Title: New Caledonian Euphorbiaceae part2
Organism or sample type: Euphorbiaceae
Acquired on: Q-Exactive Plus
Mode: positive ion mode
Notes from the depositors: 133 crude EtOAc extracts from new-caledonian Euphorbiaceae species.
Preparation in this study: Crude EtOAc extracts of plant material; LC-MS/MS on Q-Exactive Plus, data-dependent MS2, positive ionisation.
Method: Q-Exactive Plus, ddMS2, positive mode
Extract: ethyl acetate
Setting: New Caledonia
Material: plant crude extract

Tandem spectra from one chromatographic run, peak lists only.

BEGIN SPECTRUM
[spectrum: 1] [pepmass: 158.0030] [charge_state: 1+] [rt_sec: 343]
mz=55.9352 int=8
mz=74.9382 int=23
mz=76.9336 int=12
mz=78.9977 int=18
mz=92.9486 int=8
mz=94.9440 int=4
mz=97.0081 int=30
mz=102.0918 int=9
mz=106.9924 int=94
mz=115.9644 int=61
mz=116.9607 int=3
mz=117.9598 int=38
mz=125.0028 int=100
mz=128.9509 int=10
mz=130.0081 int=2
mz=131.0858 int=3
mz=133.9748 int=11
mz=135.9456 int=5
mz=135.9702 int=7
mz=146.9614 int=3
mz=148.0185 int=2
mz=158.0030 int=2
END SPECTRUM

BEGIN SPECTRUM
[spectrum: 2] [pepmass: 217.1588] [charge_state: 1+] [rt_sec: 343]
mz=81.0705 int=16
mz=95.0860 int=25
mz=105.0703 int=19
mz=107.0859 int=36
mz=109.0652 int=48
mz=109.1015 int=17
mz=119.0859 int=23
mz=121.1013 int=20
mz=123.0806 int=15
mz=133.1014 int=28
mz=147.1169 int=22
mz=157.0113 int=15
mz=157.1013 int=16
mz=159.1171 int=16
mz=161.0963 int=37
mz=161.1325 int=18
mz=175.1118 int=46
mz=187.0761 int=16
mz=188.1192 int=17
mz=189.1639 int=17
mz=199.1481 int=25
mz=217.1589 int=100
END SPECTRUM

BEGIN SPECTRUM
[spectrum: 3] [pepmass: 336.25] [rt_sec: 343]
mz=64.0135 int=4
mz=131.0004 int=5
mz=140.9845 int=5
mz=143.0005 int=4
mz=155.0003 int=4
mz=157.0158 int=5
mz=169.0159 int=7
mz=170.9952 int=4
mz=171.0113 int=6
mz=174.9903 int=11
mz=176.9852 int=10
mz=177.0200 int=4
mz=181.0321 int=4
mz=183.0315 int=5
mz=185.0108 int=7
mz=187.0065 int=5
mz=189.0056 int=15
mz=190.0091 int=4
mz=191.0007 int=13
mz=206.1153 int=100
mz=207.1184 int=4
mz=317.1780 int=6
END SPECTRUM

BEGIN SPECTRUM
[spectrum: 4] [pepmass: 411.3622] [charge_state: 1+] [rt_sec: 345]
mz=64.0135 int=24
mz=69.0705 int=28
mz=81.0704 int=71
mz=83.0860 int=20
mz=93.0703 int=32
mz=95.0859 int=100
mz=105.0700 int=28
mz=107.0859 int=60
mz=109.1014 int=65
mz=119.0857 int=37
mz=121.1013 int=53
mz=123.1169 int=43
mz=133.1012 int=44
mz=135.1169 int=97
mz=137.1323 int=37
mz=147.1168 int=50
mz=149.1323 int=32
mz=161.1324 int=33
mz=163.1481 int=25
mz=175.1479 int=27
mz=191.1793 int=33
mz=203.1795 int=33
END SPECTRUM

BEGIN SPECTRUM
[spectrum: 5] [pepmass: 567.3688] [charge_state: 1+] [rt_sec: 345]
mz=55.0549 int=21
mz=81.0705 int=23
mz=83.0859 int=23
mz=95.0860 int=42
mz=107.0856 int=22
mz=121.1011 int=33
mz=145.1012 int=21
mz=159.1169 int=32
mz=171.1166 int=41
mz=173.1325 int=29
mz=183.1169 int=20
mz=185.1322 int=46
mz=187.1116 int=100
mz=189.1271 int=48
mz=201.1272 int=90
mz=203.1427 int=37
mz=229.1220 int=29
mz=231.1368 int=24
mz=247.1329 int=86
mz=249.1480 int=60
mz=549.3574 int=55
mz=567.3695 int=47
END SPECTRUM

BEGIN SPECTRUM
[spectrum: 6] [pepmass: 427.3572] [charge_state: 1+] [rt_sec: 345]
mz=81.0704 int=66
mz=93.0704 int=27
mz=95.0860 int=100
mz=105.0702 int=33
mz=107.0859 int=46
mz=109.1016 int=47
mz=119.0858 int=40
mz=121.1014 int=44
mz=123.1170 int=29
mz=133.1013 int=38
mz=135.1170 int=52
mz=137.1326 int=37
mz=145.1012 int=47
mz=147.1169 int=41
mz=149.1326 int=32
mz=159.1167 int=41
mz=161.1324 int=45
mz=173.1327 int=27
mz=175.1481 int=33
mz=189.1636 int=41
mz=191.1794 int=62
mz=201.1638 int=57
END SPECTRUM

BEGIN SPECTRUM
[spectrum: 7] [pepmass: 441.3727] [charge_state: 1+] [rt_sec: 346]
mz=69.0706 int=18
mz=81.0705 int=59
mz=93.0705 int=15
mz=95.0860 int=100
mz=107.0858 int=29
mz=109.1015 int=39
mz=119.0857 int=15
mz=121.1015 int=26
mz=123.1171 int=36
mz=133.1015 int=16
mz=135.1170 int=29
mz=137.1326 int=64
mz=145.1013 int=16
mz=147.1168 int=22
mz=149.1328 int=17
mz=159.1171 int=18
mz=161.1323 int=17
mz=173.1327 int=15
mz=175.1482 int=18
mz=187.1483 int=17
mz=191.1796 int=30
mz=203.1800 int=17
END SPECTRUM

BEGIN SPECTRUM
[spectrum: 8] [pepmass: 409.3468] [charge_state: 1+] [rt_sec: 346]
mz=81.0704 int=72
mz=93.0704 int=36
mz=95.0860 int=96
mz=105.0702 int=52
mz=107.0859 int=64
mz=109.1015 int=49
mz=119.0858 int=47
mz=121.1014 int=57
mz=131.0857 int=31
mz=133.1013 int=39
mz=135.1170 int=54
mz=145.1013 int=74
mz=147.1169 int=43
mz=149.1325 int=35
mz=159.1169 int=57
mz=161.1326 int=52
mz=173.1326 int=28
mz=175.1482 int=49
mz=187.1482 int=27
mz=189.1639 int=52
mz=191.1795 int=70
mz=201.1638 int=100
END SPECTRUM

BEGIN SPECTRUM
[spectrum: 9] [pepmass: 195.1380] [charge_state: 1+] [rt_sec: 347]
mz=57.0706 int=14
mz=67.0549 int=40
mz=79.0548 int=29
mz=81.0340 int=27
mz=81.0704 int=75
mz=83.0497 int=18
mz=91.0547 int=17
mz=93.0703 int=50
mz=95.0860 int=40
mz=97.0653 int=14
mz=107.0858 int=21
mz=117.0701 int=11
mz=121.0650 int=13
mz=124.0521 int=21
mz=131.0857 int=13
mz=133.1013 int=23
mz=135.1169 int=44
mz=139.0754 int=100
mz=149.1326 int=19
mz=159.1169 int=20
mz=177.1273 int=13
mz=195.1379 int=54
END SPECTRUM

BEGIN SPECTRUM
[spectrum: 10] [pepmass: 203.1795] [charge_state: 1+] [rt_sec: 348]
mz=64.0122 int=8
mz=67.0549 int=7
mz=69.0705 int=15
mz=81.0704 int=27
mz=83.0860 int=6
mz=84.9602 int=13
mz=91.0546 int=11
mz=93.0704 int=11
mz=95.0859 int=50
mz=105.0702 int=64
mz=107.0859 int=27
mz=109.1014 int=47
mz=119.0857 int=41
mz=121.1013 int=25
mz=123.1170 int=10
mz=133.1012 int=61
mz=135.1169 int=7
mz=147.1168 int=100
mz=148.1200 int=8
mz=161.1324 int=36
mz=175.1481 int=18
mz=203.1794 int=99
END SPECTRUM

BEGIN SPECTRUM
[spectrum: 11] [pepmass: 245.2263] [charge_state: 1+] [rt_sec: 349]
mz=67.0548 int=35
mz=69.0705 int=21
mz=79.0547 int=19
mz=81.0704 int=56
mz=91.0547 int=31
mz=93.0703 int=41
mz=95.0859 int=67
mz=105.0702 int=39
mz=107.0858 int=36
mz=109.1015 int=33
mz=119.0857 int=52
mz=121.1013 int=56
mz=123.1169 int=17
mz=133.1012 int=79
mz=135.1169 int=38
mz=147.1167 int=63
mz=149.1324 int=34
mz=161.1324 int=66
mz=163.1479 int=34
mz=175.1481 int=45
mz=189.1636 int=29
mz=245.2262 int=100
END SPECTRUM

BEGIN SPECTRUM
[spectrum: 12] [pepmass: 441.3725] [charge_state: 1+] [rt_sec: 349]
mz=81.0705 int=69
mz=93.0705 int=18
mz=95.0860 int=100
mz=107.0859 int=30
mz=109.1015 int=49
mz=119.0857 int=23
mz=121.1014 int=33
mz=123.1171 int=34
mz=133.1013 int=24
mz=135.1169 int=40
mz=137.1326 int=65
mz=147.1170 int=25
mz=149.1326 int=25
mz=159.1171 int=17
mz=161.1325 int=18
mz=173.1329 int=17
mz=175.1482 int=24
mz=187.1479 int=20
mz=189.1639 int=17
mz=191.1796 int=35
mz=203.1799 int=23
mz=215.1793 int=18
END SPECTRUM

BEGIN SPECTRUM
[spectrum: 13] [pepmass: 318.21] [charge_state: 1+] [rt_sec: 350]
mz=99.0710 int=7
mz=121.0337 int=8
mz=210.9901 int=36
mz=318.2115 int=100
END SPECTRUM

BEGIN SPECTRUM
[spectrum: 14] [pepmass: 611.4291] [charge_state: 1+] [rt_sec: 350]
mz=54.0253 int=2
mz=99.8729 int=3
mz=307.7331 int=2
mz=313.9885 int=2
mz=317.2094 int=100
mz=318.2103 int=12
mz=335.2070 int=82
mz=336.2096 int=12
mz=353.2187 int=13
END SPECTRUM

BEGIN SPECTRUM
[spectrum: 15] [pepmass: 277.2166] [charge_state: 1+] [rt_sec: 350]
mz=55.0549 int=12
mz=67.0549 int=30
mz=69.0704 int=16
mz=71.0861 int=34
mz=79.0547 int=43
mz=81.0704 int=52
mz=83.0861 int=11
mz=91.0546 int=18
mz=93.0703 int=100
mz=95.0859 int=40
mz=99.0808 int=16
mz=105.0702 int=18
mz=107.0858 int=70
mz=109.1016 int=16
mz=119.0858 int=14
mz=121.1014 int=63
mz=135.1168 int=74
mz=149.1325 int=20
mz=151.1115 int=12
mz=161.1326 int=11
mz=179.1430 int=14
mz=277.2161 int=27
END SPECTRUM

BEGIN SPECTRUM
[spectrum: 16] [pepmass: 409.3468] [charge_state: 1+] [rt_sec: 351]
mz=81.0705 int=67
mz=93.0704 int=34
mz=95.0860 int=100
mz=105.0703 int=48
mz=107.0859 int=63
mz=109.1016 int=58
mz=119.0858 int=49
mz=121.1015 int=54
mz=131.0857 int=30
mz=133.1013 int=41
mz=135.1170 int=58
mz=145.1013 int=69
mz=147.1169 int=41
mz=149.1327 int=41
mz=159.1170 int=51
mz=161.1326 int=52
mz=173.1326 int=30
mz=175.1483 int=45
mz=187.1483 int=30
mz=189.1640 int=45
mz=191.1796 int=57
mz=201.1639 int=91
END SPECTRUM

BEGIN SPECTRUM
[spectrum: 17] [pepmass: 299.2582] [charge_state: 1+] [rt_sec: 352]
mz=55.0549 int=48
mz=57.0706 int=48
mz=67.0549 int=42
mz=69.0705 int=98
mz=71.0861 int=29
mz=81.0704 int=77
mz=83.0861 int=100
mz=93.0703 int=26
mz=95.0860 int=89
mz=97.1017 int=80
mz=107.0859 int=29
mz=109.1015 int=57
mz=111.1171 int=27
mz=119.0856 int=11
mz=121.1010 int=44
mz=123.1171 int=25
mz=133.1012 int=28
mz=135.1168 int=31
mz=147.1166 int=30
mz=149.1327 int=19
mz=161.1323 int=25
mz=163.1481 int=16
END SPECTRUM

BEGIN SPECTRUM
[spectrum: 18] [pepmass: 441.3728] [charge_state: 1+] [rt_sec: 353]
mz=81.0705 int=70
mz=93.0702 int=23
mz=95.0860 int=100
mz=107.0859 int=51
mz=109.1016 int=57
mz=119.0857 int=32
mz=121.1015 int=48
mz=123.1171 int=40
mz=133.1012 int=46
mz=135.1169 int=43
mz=137.1327 int=62
mz=145.1013 int=27
mz=147.1169 int=33
mz=149.1328 int=33
mz=159.1169 int=31
mz=161.1325 int=30
mz=173.1327 int=28
mz=175.1483 int=27
mz=187.1484 int=27
mz=189.1634 int=23
mz=191.1797 int=27
mz=215.1788 int=21
END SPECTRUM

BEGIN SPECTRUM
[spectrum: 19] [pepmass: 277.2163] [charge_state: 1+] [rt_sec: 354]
mz=55.0550 int=22
mz=67.0549 int=38
mz=69.0705 int=22
mz=71.0862 int=18
mz=79.0548 int=45
mz=81.0704 int=60
mz=83.0861 int=19
mz=91.0546 int=15
mz=93.0703 int=100
mz=95.0859 int=44
mz=105.0703 int=15
mz=107.0859 int=55
mz=109.1015 int=22
mz=119.0857 int=19
mz=121.1013 int=48
mz=133.1013 int=19
mz=135.1169 int=48
mz=147.1168 int=21
mz=149.1324 int=25
mz=161.1325 int=15
mz=235.1689 int=20
mz=277.2160 int=31
END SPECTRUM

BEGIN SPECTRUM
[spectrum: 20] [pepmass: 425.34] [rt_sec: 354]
mz=67.0549 int=21
mz=69.0705 int=23
mz=81.0704 int=66
mz=93.0702 int=22
mz=95.0859 int=100
mz=105.0702 int=19
mz=107.0858 int=37
mz=109.1014 int=55
mz=119.0857 int=24
mz=121.1014 int=46
mz=123.1170 int=31
mz=133.1013 int=34
mz=135.1169 int=40
mz=137.1325 int=42
mz=147.1168 int=31
mz=149.1325 int=29
mz=159.1169 int=16
mz=161.1324 int=44
mz=175.1481 int=16
mz=189.1636 int=22
mz=191.1795 int=23
mz=201.1637 int=17
END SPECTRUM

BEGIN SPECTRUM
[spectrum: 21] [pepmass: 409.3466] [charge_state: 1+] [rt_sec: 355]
mz=81.0704 int=67
mz=93.0704 int=33
mz=95.0859 int=100
mz=105.0702 int=37
mz=107.0858 int=61
mz=109.1014 int=57
mz=119.0858 int=32
mz=121.1014 int=60
mz=123.1169 int=31
mz=131.0856 int=27
mz=133.1013 int=32
mz=135.1169 int=53
mz=137.1325 int=33
mz=145.1011 int=51
mz=147.1169 int=35
mz=149.1326 int=37
mz=159.1168 int=44
mz=161.1325 int=44
mz=175.1482 int=38
mz=189.1637 int=34
mz=191.1795 int=49
mz=201.1637 int=69
END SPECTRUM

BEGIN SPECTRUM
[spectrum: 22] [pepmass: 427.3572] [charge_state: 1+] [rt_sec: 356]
mz=81.0704 int=65
mz=93.0703 int=26
mz=95.0859 int=100
mz=105.0703 int=29
mz=107.0858 int=45
mz=109.1014 int=46
mz=119.0859 int=33
mz=121.1014 int=48
mz=123.1169 int=33
mz=133.1015 int=30
mz=135.1168 int=45
mz=137.1324 int=40
mz=145.1011 int=34
mz=147.1168 int=28
mz=149.1325 int=30
mz=159.1168 int=34
mz=161.1325 int=40
mz=173.1326 int=19
mz=175.1482 int=26
mz=189.1635 int=28
mz=191.1795 int=44
mz=201.1636 int=48
END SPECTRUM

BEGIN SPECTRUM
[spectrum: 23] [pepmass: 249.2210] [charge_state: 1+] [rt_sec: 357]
mz=55.0549 int=42
mz=67.0549 int=74
mz=69.0705 int=83
mz=79.0548 int=37
mz=81.0340 int=100
mz=81.0704 int=85
mz=83.0496 int=34
mz=83.0860 int=21
mz=93.0703 int=43
mz=95.0495 int=77
mz=95.0859 int=45
mz=97.1016 int=23
mz=105.0702 int=24
mz=107.0859 int=30
mz=109.0650 int=23
mz=109.1014 int=33
mz=121.1013 int=20
mz=123.1170 int=16
mz=133.1012 int=31
mz=151.1117 int=73
mz=165.1273 int=25
mz=249.2211 int=45
END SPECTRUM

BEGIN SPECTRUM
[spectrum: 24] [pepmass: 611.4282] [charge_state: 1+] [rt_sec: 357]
mz=95.0857 int=2
mz=109.1015 int=2
mz=121.1013 int=2
mz=317.2088 int=85
mz=318.2081 int=6
mz=335.2064 int=100
mz=336.2084 int=18
mz=353.2174 int=25
mz=354.2177 int=2
mz=358.2230 int=2
END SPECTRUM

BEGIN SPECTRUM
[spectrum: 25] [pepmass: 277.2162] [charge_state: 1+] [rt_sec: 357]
mz=55.0549 int=31
mz=67.0549 int=84
mz=69.0705 int=75
mz=71.0861 int=24
mz=79.0547 int=67
mz=81.0340 int=78
mz=81.0704 int=90
mz=83.0497 int=21
mz=91.0546 int=37
mz=93.0703 int=100
mz=95.0496 int=71
mz=95.0858 int=40
mz=105.0702 int=37
mz=107.0858 int=60
mz=109.1014 int=32
mz=119.0858 int=28
mz=121.1014 int=26
mz=133.1014 int=39
mz=147.1169 int=26
mz=151.1117 int=42
mz=165.1275 int=32
mz=277.2159 int=53
END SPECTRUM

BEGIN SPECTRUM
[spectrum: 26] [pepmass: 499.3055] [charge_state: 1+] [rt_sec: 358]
mz=63.9607 int=9
mz=81.0704 int=12
mz=83.0132 int=10
mz=95.0859 int=61
mz=107.0858 int=19
mz=109.1015 int=23
mz=119.0858 int=18
mz=121.1014 int=20
mz=133.1013 int=18
mz=147.1168 int=21
mz=153.0545 int=10
mz=161.1325 int=14
mz=173.1326 int=7
mz=175.1482 int=30
mz=189.1637 int=62
mz=203.1794 int=100
mz=204.1829 int=11
mz=219.1015 int=15
mz=227.1068 int=9
mz=245.1172 int=20
mz=255.2105 int=13
mz=421.2742 int=8
END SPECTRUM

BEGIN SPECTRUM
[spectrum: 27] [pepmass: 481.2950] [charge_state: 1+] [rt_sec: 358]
mz=81.0703 int=12
mz=93.0704 int=10
mz=95.0860 int=34
mz=107.0859 int=22
mz=119.0858 int=12
mz=121.1014 int=26
mz=133.1013 int=11
mz=135.0804 int=27
mz=147.1169 int=11
mz=153.0546 int=100
mz=159.1167 int=12
mz=161.1325 int=14
mz=173.1324 int=18
mz=175.1481 int=23
mz=185.1328 int=11
mz=187.1481 int=36
mz=189.1636 int=11
mz=201.1639 int=32
mz=203.1794 int=19
mz=219.1015 int=40
mz=245.1166 int=12
mz=247.1325 int=14
END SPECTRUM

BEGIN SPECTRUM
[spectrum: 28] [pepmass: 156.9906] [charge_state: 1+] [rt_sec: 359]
mz=74.9381 int=32
mz=78.9976 int=4
mz=92.9485 int=10
mz=97.0080 int=8
mz=106.9923 int=22
mz=115.9643 int=100
mz=125.0027 int=23
mz=133.9747 int=18
END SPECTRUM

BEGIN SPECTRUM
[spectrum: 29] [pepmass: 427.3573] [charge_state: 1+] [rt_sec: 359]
mz=69.0703 int=27
mz=81.0704 int=75
mz=95.0859 int=100
mz=105.0701 int=36
mz=107.0859 int=55
mz=109.1015 int=56
mz=119.0858 int=47
mz=121.1014 int=55
mz=123.1170 int=34
mz=131.0856 int=27
mz=133.1011 int=44
mz=135.1169 int=48
mz=137.1325 int=46
mz=145.1011 int=46
mz=147.1169 int=44
mz=149.1325 int=32
mz=159.1167 int=38
mz=161.1325 int=47
mz=175.1483 int=25
mz=189.1639 int=38
mz=191.1796 int=52
mz=201.1637 int=67
END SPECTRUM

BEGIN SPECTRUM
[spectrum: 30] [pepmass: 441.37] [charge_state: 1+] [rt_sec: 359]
mz=69.0704 int=26
mz=81.0703 int=66
mz=93.0704 int=24
mz=95.0859 int=100
mz=105.0702 int=22
mz=107.0858 int=42
mz=109.1014 int=57
mz=119.0857 int=30
mz=121.1013 int=50
mz=123.1169 int=35
mz=133.1012 int=28
mz=135.1169 int=45
mz=137.1324 int=47
mz=145.1010 int=22
mz=147.1170 int=36
mz=149.1325 int=26
mz=159.1168 int=33
mz=161.1321 int=26
mz=173.1325 int=24
mz=175.1480 int=25
mz=187.1479 int=21
mz=191.1794 int=30
END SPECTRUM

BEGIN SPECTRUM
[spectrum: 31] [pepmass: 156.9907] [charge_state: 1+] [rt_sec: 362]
mz=74.9381 int=30
mz=78.9975 int=4
mz=92.9485 int=10
mz=97.0080 int=8
mz=106.9922 int=22
mz=115.9643 int=100
mz=125.0026 int=23
mz=133.9747 int=17
END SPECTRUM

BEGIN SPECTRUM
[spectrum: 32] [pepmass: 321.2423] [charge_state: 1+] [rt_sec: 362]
mz=69.0705 int=12
mz=81.0705 int=17
mz=95.0859 int=100
mz=105.0703 int=11
mz=107.0858 int=19
mz=109.1013 int=15
mz=119.0857 int=14
mz=121.1013 int=32
mz=131.0852 int=11
mz=135.1167 int=15
mz=145.1010 int=15
mz=147.1167 int=20
mz=149.1325 int=14
mz=159.1170 int=17
mz=161.1325 int=10
mz=173.1324 int=46
mz=187.1482 int=12
mz=212.9852 int=22
mz=219.2105 int=19
mz=233.2258 int=10
mz=243.2104 int=47
mz=261.2209 int=24
END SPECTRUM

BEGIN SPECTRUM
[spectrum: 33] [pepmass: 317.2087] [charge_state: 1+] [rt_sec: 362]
mz=64.0833 int=82
mz=69.0700 int=6
mz=101.8942 int=5
mz=191.7708 int=6
mz=196.9745 int=11
mz=317.2088 int=100
END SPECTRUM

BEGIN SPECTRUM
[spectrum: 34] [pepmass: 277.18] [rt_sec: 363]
mz=55.0550 int=22
mz=67.0549 int=40
mz=69.0705 int=42
mz=79.0548 int=52
mz=81.0340 int=17
mz=81.0704 int=59
mz=83.0860 int=15
mz=91.0547 int=20
mz=93.0704 int=100
mz=95.0496 int=25
mz=95.0860 int=35
mz=105.0703 int=24
mz=107.0859 int=62
mz=109.1014 int=18
mz=119.0857 int=22
mz=121.1014 int=33
mz=133.1013 int=21
mz=135.1170 int=28
mz=137.0598 int=92
mz=147.1169 int=24
mz=149.1326 int=23
mz=161.1327 int=18
END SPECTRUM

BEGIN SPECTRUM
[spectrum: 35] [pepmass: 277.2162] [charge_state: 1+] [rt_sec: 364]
mz=55.0550 int=19
mz=67.0549 int=31
mz=69.0705 int=26
mz=79.0548 int=37
mz=81.0704 int=47
mz=83.0859 int=15
mz=91.0547 int=15
mz=93.0703 int=80
mz=95.0859 int=28
mz=105.0702 int=21
mz=107.0858 int=43
mz=109.1015 int=16
mz=111.0443 int=14
mz=119.0856 int=16
mz=121.1013 int=29
mz=133.1014 int=15
mz=135.1169 int=25
mz=137.0597 int=100
mz=147.1168 int=22
mz=149.1323 int=15
mz=161.1322 int=15
mz=277.2159 int=33
END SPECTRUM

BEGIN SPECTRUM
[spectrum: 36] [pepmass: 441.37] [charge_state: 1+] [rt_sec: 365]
mz=81.0704 int=57
mz=93.0703 int=22
mz=95.0860 int=100
mz=107.0859 int=48
mz=109.1015 int=64
mz=119.0858 int=30
mz=121.1014 int=48
mz=123.1170 int=30
mz=133.1013 int=31
mz=135.1169 int=46
mz=137.1325 int=43
mz=145.1012 int=26
mz=147.1170 int=28
mz=149.1324 int=31
mz=159.1170 int=26
mz=161.1324 int=27
mz=173.1327 int=22
mz=175.1481 int=25
mz=187.1480 int=24
mz=189.1640 int=25
mz=191.1794 int=47
mz=203.1795 int=32
END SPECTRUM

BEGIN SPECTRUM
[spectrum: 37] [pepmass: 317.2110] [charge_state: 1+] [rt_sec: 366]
mz=55.0549 int=4
mz=64.0805 int=5
mz=69.0704 int=3
mz=83.0860 int=6
mz=109.1015 int=6
mz=123.1171 int=18
mz=161.0597 int=9
mz=179.0703 int=81
mz=180.0736 int=4
mz=187.0757 int=5
mz=201.0910 int=6
mz=203.1066 int=4
mz=205.1218 int=3
mz=215.1070 int=6
mz=221.1173 int=5
mz=229.1222 int=4
mz=233.1171 int=10
mz=239.1425 int=4
mz=257.1535 int=24
mz=275.1644 int=9
mz=299.2008 int=4
mz=317.2111 int=100
END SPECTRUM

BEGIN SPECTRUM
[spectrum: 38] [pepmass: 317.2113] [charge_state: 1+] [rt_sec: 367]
mz=55.0550 int=4
mz=83.0860 int=8
mz=109.1015 int=7
mz=123.1171 int=21
mz=161.0598 int=10
mz=179.0704 int=100
mz=180.0736 int=16
mz=187.0754 int=6
mz=191.1063 int=4
mz=201.0910 int=6
mz=203.1066 int=6
mz=210.9903 int=7
mz=215.1068 int=8
mz=221.1172 int=6
mz=229.1228 int=4
mz=233.1173 int=13
mz=239.1431 int=4
mz=257.1536 int=26
mz=258.1567 int=7
mz=275.1640 int=10
mz=299.2009 int=5
mz=317.2112 int=98
END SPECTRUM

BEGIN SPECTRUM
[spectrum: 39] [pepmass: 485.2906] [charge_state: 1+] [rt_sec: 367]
mz=81.0705 int=23
mz=95.0861 int=100
mz=107.0860 int=63
mz=109.1015 int=27
mz=119.0859 int=38
mz=121.1015 int=44
mz=133.1013 int=48
mz=145.1014 int=18
mz=147.1170 int=19
mz=159.1172 int=20
mz=161.1328 int=22
mz=163.0390 int=58
mz=173.1329 int=25
mz=175.1485 int=40
mz=177.0908 int=19
mz=179.1066 int=17
mz=185.1326 int=19
mz=187.1485 int=45
mz=189.1637 int=30
mz=201.1635 int=40
mz=203.1071 int=26
mz=203.1796 int=34
END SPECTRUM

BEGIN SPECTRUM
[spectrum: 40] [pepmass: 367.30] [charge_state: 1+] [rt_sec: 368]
mz=81.0704 int=19
mz=91.0547 int=13
mz=93.0704 int=19
mz=95.0860 int=22
mz=105.0703 int=25
mz=107.0859 int=25
mz=109.1015 int=17
mz=119.0858 int=27
mz=121.1014 int=22
mz=123.1172 int=13
mz=133.1013 int=22
mz=135.1169 int=27
mz=145.1014 int=20
mz=147.1169 int=100
mz=149.1326 int=26
mz=159.1168 int=13
mz=161.1326 int=51
mz=173.1325 int=10
mz=175.1485 int=15
mz=189.1641 int=13
mz=201.1637 int=9
mz=367.2992 int=14
END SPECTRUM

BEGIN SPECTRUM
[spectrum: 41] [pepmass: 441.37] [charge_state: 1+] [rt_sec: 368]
mz=81.0705 int=60
mz=93.0703 int=23
mz=95.0860 int=100
mz=105.0702 int=23
mz=107.0859 int=43
mz=109.1016 int=64
mz=119.0858 int=34
mz=121.1015 int=50
mz=123.1171 int=35
mz=133.1013 int=29
mz=135.1169 int=47
mz=137.1325 int=46
mz=145.1013 int=23
mz=147.1171 int=34
mz=149.1325 int=33
mz=159.1169 int=28
mz=161.1326 int=26
mz=175.1483 int=23
mz=189.1638 int=25
mz=191.1794 int=49
mz=203.1796 int=29
mz=215.1797 int=27
END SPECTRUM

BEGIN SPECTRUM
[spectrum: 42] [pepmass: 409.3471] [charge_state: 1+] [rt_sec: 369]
mz=81.0704 int=70
mz=93.0703 int=37
mz=95.0859 int=100
mz=105.0702 int=48
mz=107.0858 int=64
mz=109.1014 int=64
mz=119.0856 int=43
mz=121.1013 int=62
mz=133.1012 int=45
mz=135.1169 int=66
mz=137.1325 int=26
mz=145.1011 int=50
mz=147.1168 int=44
mz=149.1326 int=47
mz=159.1170 int=40
mz=161.1325 int=61
mz=175.1482 int=38
mz=187.1478 int=35
mz=189.1635 int=45
mz=191.1793 int=49
mz=201.1637 int=62
mz=203.1795 int=26
END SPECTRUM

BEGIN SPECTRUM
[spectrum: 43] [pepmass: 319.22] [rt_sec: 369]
mz=95.0860 int=4
mz=118.0418 int=2
mz=182.9953 int=6
mz=192.9789 int=10
mz=210.9900 int=100
mz=211.9933 int=6
mz=224.9697 int=5
mz=229.0012 int=6
mz=234.0062 int=16
mz=319.2236 int=41
END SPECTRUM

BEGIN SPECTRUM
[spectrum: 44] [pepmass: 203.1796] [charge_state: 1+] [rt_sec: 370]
mz=67.0549 int=5
mz=69.0706 int=6
mz=81.0704 int=18
mz=83.0859 int=3
mz=84.9602 int=9
mz=91.0547 int=4
mz=93.0703 int=14
mz=95.0859 int=56
mz=96.0895 int=3
mz=105.0702 int=22
mz=107.0859 int=32
mz=109.1015 int=39
mz=119.0857 int=22
mz=121.1014 int=17
mz=123.1170 int=8
mz=133.1012 int=27
mz=135.1167 int=3
mz=147.1168 int=46
mz=148.1199 int=3
mz=161.1325 int=20
mz=175.1481 int=11
mz=203.1794 int=100
END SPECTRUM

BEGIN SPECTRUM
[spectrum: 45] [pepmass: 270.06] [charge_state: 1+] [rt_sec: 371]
mz=116.9847 int=86
mz=131.0002 int=40
mz=134.9953 int=7
mz=140.9845 int=7
mz=143.0001 int=28
mz=144.9796 int=7
mz=145.0157 int=9
mz=155.0001 int=8
mz=155.0365 int=9
mz=157.0159 int=6
mz=158.9950 int=84
mz=161.0107 int=19
mz=170.9946 int=5
mz=173.0107 int=40
mz=174.9900 int=46
mz=177.0055 int=12
mz=189.0056 int=17
mz=199.0262 int=6
mz=229.0364 int=6
mz=247.0474 int=100
mz=248.0495 int=7
mz=265.0580 int=22
END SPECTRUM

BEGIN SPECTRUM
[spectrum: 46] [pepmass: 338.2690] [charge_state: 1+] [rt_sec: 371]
mz=60.0450 int=10
mz=67.0548 int=21
mz=69.0705 int=25
mz=81.0704 int=41
mz=83.0860 int=8
mz=93.0703 int=16
mz=95.0859 int=34
mz=97.1016 int=13
mz=109.1014 int=19
mz=121.1014 int=27
mz=123.1169 int=9
mz=128.1434 int=21
mz=135.1169 int=10
mz=139.1118 int=37
mz=261.2211 int=16
mz=278.2477 int=26
mz=292.2632 int=13
mz=296.2582 int=100
mz=297.2606 int=9
mz=310.2738 int=34
mz=320.2581 int=14
mz=338.2688 int=23
END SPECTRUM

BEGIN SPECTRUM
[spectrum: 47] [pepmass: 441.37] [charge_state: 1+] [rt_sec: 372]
mz=69.0705 int=22
mz=81.0704 int=66
mz=93.0703 int=20
mz=95.0860 int=100
mz=105.0702 int=23
mz=107.0858 int=36
mz=109.1015 int=57
mz=119.0857 int=27
mz=121.1014 int=39
mz=123.1171 int=33
mz=133.1015 int=22
mz=135.1169 int=37
mz=137.1325 int=45
mz=145.1011 int=22
mz=147.1168 int=28
mz=149.1326 int=28
mz=159.1170 int=24
mz=161.1326 int=21
mz=175.1483 int=21
mz=189.1641 int=23
mz=191.1796 int=37
mz=215.1796 int=23
END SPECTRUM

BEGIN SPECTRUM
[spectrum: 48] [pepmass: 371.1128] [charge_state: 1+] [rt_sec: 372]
mz=81.0704 int=24
mz=107.0494 int=35
mz=123.0443 int=30
mz=131.0492 int=17
mz=132.0572 int=30
mz=160.0519 int=28
mz=161.0598 int=24
mz=167.0702 int=59
mz=177.0546 int=18
mz=180.0778 int=28
mz=187.0392 int=33
mz=191.0702 int=24
mz=192.0781 int=100
mz=217.0502 int=51
mz=217.0856 int=94
mz=249.0909 int=18
mz=261.0764 int=32
mz=268.2634 int=38
mz=283.2628 int=32
mz=293.0807 int=32
mz=310.3102 int=17
mz=312.0990 int=37
END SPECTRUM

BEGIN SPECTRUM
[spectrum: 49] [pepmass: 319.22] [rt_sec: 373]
mz=64.0136 int=12
mz=118.0418 int=5
mz=135.0441 int=3
mz=137.0960 int=5
mz=182.9953 int=6
mz=192.9793 int=10
mz=210.9899 int=100
mz=211.9933 int=6
mz=224.9693 int=5
mz=229.0013 int=7
mz=234.0063 int=11
mz=319.2233 int=5
END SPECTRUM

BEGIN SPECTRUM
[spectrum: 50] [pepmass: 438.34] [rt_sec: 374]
mz=69.0705 int=22
mz=81.0704 int=65
mz=93.0703 int=22
mz=95.0859 int=100
mz=105.0702 int=22
mz=107.0858 int=38
mz=109.1014 int=58
mz=119.0857 int=31
mz=121.1013 int=45
mz=123.1169 int=38
mz=133.1012 int=33
mz=135.1168 int=34
mz=137.1324 int=56
mz=145.1012 int=24
mz=147.1167 int=33
mz=149.1324 int=22
mz=159.1168 int=22
mz=161.1324 int=23
mz=173.1325 int=22
mz=175.1480 int=27
mz=189.1638 int=23
mz=201.1637 int=20
END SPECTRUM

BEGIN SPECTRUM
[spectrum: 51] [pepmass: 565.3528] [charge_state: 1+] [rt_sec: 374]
mz=55.0549 int=18
mz=93.0703 int=16
mz=95.0859 int=23
mz=157.1014 int=18
mz=159.1167 int=26
mz=171.1169 int=27
mz=173.1322 int=16
mz=175.1118 int=16
mz=183.1170 int=16
mz=185.1323 int=26
mz=187.1117 int=100
mz=189.1274 int=36
mz=201.1273 int=92
mz=203.1431 int=19
mz=213.1272 int=18
mz=229.1223 int=30
mz=231.1378 int=23
mz=247.1327 int=100
mz=249.1483 int=34
mz=299.1288 int=16
mz=547.3410 int=30
mz=565.3525 int=23
END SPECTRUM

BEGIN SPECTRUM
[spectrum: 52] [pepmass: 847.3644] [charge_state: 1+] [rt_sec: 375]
mz=267.1193 int=2
mz=325.1257 int=100
mz=326.1291 int=8
mz=441.1889 int=2
mz=463.2361 int=3
mz=491.2250 int=36
mz=492.2276 int=5
mz=559.2881 int=9
mz=577.2982 int=40
mz=578.3010 int=8
mz=829.3485 int=3
END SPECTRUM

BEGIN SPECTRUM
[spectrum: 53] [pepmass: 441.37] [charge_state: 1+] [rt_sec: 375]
mz=69.0706 int=25
mz=81.0704 int=68
mz=93.0703 int=22
mz=95.0860 int=100
mz=105.0702 int=21
mz=107.0859 int=40
mz=109.1015 int=52
mz=119.0858 int=29
mz=121.1014 int=47
mz=123.1170 int=38
mz=133.1012 int=29
mz=135.1169 int=36
mz=137.1326 int=56
mz=145.1013 int=19
mz=147.1169 int=30
mz=149.1326 int=26
mz=159.1169 int=21
mz=161.1324 int=22
mz=173.1325 int=18
mz=175.1483 int=28
mz=191.1797 int=32
mz=203.1798 int=21
END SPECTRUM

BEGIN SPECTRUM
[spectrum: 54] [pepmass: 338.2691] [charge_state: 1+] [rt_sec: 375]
mz=57.0706 int=6
mz=60.0451 int=8
mz=67.0549 int=12
mz=69.0705 int=7
mz=71.0862 int=7
mz=81.0704 int=20
mz=83.0861 int=6
mz=95.0860 int=19
mz=97.1016 int=6
mz=107.0859 int=5
mz=109.1017 int=8
mz=121.1014 int=9
mz=135.1168 int=6
mz=140.1071 int=14
mz=142.1591 int=9
mz=207.0990 int=7
mz=261.2212 int=13
mz=278.2479 int=33
mz=296.2583 int=100
mz=297.2617 int=10
mz=310.2740 int=6
mz=338.2689 int=9
END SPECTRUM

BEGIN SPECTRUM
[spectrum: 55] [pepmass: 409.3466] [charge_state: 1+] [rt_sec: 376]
mz=81.0704 int=73
mz=93.0703 int=36
mz=95.0859 int=97
mz=105.0702 int=52
mz=107.0858 int=64
mz=109.1014 int=59
mz=119.0856 int=55
mz=121.1013 int=64
mz=131.0856 int=29
mz=133.1012 int=49
mz=135.1168 int=68
mz=145.1012 int=67
mz=147.1167 int=56
mz=149.1324 int=43
mz=159.1167 int=47
mz=161.1324 int=100
mz=175.1481 int=38
mz=187.1480 int=31
mz=189.1638 int=42
mz=191.1794 int=68
mz=201.1637 int=89
mz=203.1794 int=27
END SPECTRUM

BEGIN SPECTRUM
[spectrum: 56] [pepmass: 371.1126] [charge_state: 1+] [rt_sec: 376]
mz=79.0548 int=15
mz=107.0495 int=83
mz=123.0442 int=10
mz=124.0520 int=10
mz=125.0599 int=6
mz=161.0595 int=16
mz=167.0703 int=89
mz=192.0781 int=15
mz=217.0497 int=100
mz=217.0839 int=25
mz=218.0532 int=8
mz=247.0757 int=7
mz=249.0922 int=6
mz=261.0754 int=8
mz=265.0857 int=6
mz=268.2623 int=7
mz=279.0655 int=7
mz=293.0807 int=14
mz=299.0914 int=17
mz=312.0994 int=8
mz=325.3288 int=9
mz=338.0777 int=6
END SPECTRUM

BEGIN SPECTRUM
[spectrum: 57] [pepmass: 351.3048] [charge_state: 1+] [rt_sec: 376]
mz=81.0704 int=45
mz=93.0704 int=34
mz=95.0860 int=61
mz=105.0702 int=51
mz=107.0859 int=39
mz=109.1015 int=36
mz=119.0858 int=54
mz=121.1014 int=55
mz=133.1013 int=61
mz=135.1169 int=39
mz=145.1012 int=34
mz=147.1169 int=72
mz=149.1325 int=30
mz=161.1325 int=100
mz=187.1482 int=30
mz=189.1639 int=35
mz=199.1480 int=26
mz=201.1637 int=36
mz=203.1791 int=27
mz=213.1636 int=27
mz=215.1795 int=28
mz=351.3048 int=31
END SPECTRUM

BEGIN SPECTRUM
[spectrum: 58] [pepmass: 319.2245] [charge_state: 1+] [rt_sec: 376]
mz=64.0780 int=27
mz=64.0818 int=31
mz=96.0604 int=4
mz=192.9795 int=7
mz=210.9897 int=100
mz=224.9681 int=4
mz=234.0069 int=7
mz=319.2242 int=41
END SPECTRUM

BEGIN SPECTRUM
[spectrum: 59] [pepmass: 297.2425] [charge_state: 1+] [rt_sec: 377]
mz=55.0549 int=8
mz=57.0342 int=8
mz=57.0706 int=21
mz=67.0548 int=17
mz=69.0705 int=12
mz=71.0861 int=20
mz=79.0547 int=7
mz=81.0704 int=32
mz=83.0860 int=10
mz=93.0704 int=8
mz=95.0860 int=26
mz=97.1015 int=7
mz=99.0808 int=5
mz=107.0859 int=7
mz=109.1014 int=18
mz=121.1014 int=10
mz=123.1170 int=6
mz=135.1173 int=7
mz=169.1587 int=22
mz=183.1379 int=100
mz=184.1417 int=6
mz=251.2360 int=10
END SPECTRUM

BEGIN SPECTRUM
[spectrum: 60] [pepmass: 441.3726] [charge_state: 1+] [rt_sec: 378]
mz=69.0706 int=15
mz=81.0704 int=66
mz=83.0861 int=13
mz=93.0704 int=13
mz=95.0860 int=100
mz=107.0860 int=24
mz=109.1016 int=48
mz=119.0858 int=13
mz=121.1015 int=31
mz=123.1170 int=34
mz=133.1013 int=15
mz=135.1170 int=30
mz=137.1326 int=79
mz=147.1167 int=22
mz=149.1327 int=21
mz=159.1171 int=13
mz=161.1328 int=15
mz=175.1484 int=14
mz=187.1483 int=16
mz=191.1797 int=25
mz=203.1792 int=17
mz=215.1793 int=15
END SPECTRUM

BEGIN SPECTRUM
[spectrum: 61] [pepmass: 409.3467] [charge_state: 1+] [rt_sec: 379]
mz=69.0705 int=35
mz=81.0704 int=74
mz=93.0704 int=33
mz=95.0860 int=100
mz=105.0702 int=43
mz=107.0859 int=69
mz=109.1015 int=71
mz=119.0858 int=49
mz=121.1015 int=62
mz=131.0857 int=40
mz=133.1013 int=53
mz=135.1169 int=63
mz=145.1012 int=46
mz=147.1169 int=53
mz=149.1324 int=47
mz=159.1168 int=45
mz=161.1325 int=82
mz=163.1484 int=31
mz=187.1478 int=29
mz=189.1639 int=38
mz=191.1798 int=47
mz=201.1639 int=61
END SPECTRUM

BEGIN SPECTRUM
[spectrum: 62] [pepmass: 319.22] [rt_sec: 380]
mz=118.0415 int=5
mz=182.9957 int=6
mz=192.9792 int=10
mz=210.9899 int=100
mz=211.9932 int=7
mz=224.9693 int=6
mz=229.0008 int=2
mz=234.0057 int=10
mz=319.2245 int=7
END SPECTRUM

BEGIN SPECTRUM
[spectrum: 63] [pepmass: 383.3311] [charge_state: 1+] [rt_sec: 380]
mz=69.0705 int=31
mz=81.0704 int=75
mz=83.0859 int=24
mz=95.0859 int=100
mz=107.0858 int=29
mz=109.1014 int=54
mz=121.1014 int=41
mz=123.1169 int=38
mz=131.0852 int=23
mz=135.1168 int=32
mz=137.1324 int=64
mz=145.1011 int=29
mz=147.1168 int=26
mz=149.1323 int=27
mz=159.1165 int=30
mz=161.1323 int=26
mz=171.1166 int=29
mz=173.1326 int=26
mz=185.1323 int=56
mz=187.1481 int=47
mz=203.1429 int=56
mz=215.1796 int=22
END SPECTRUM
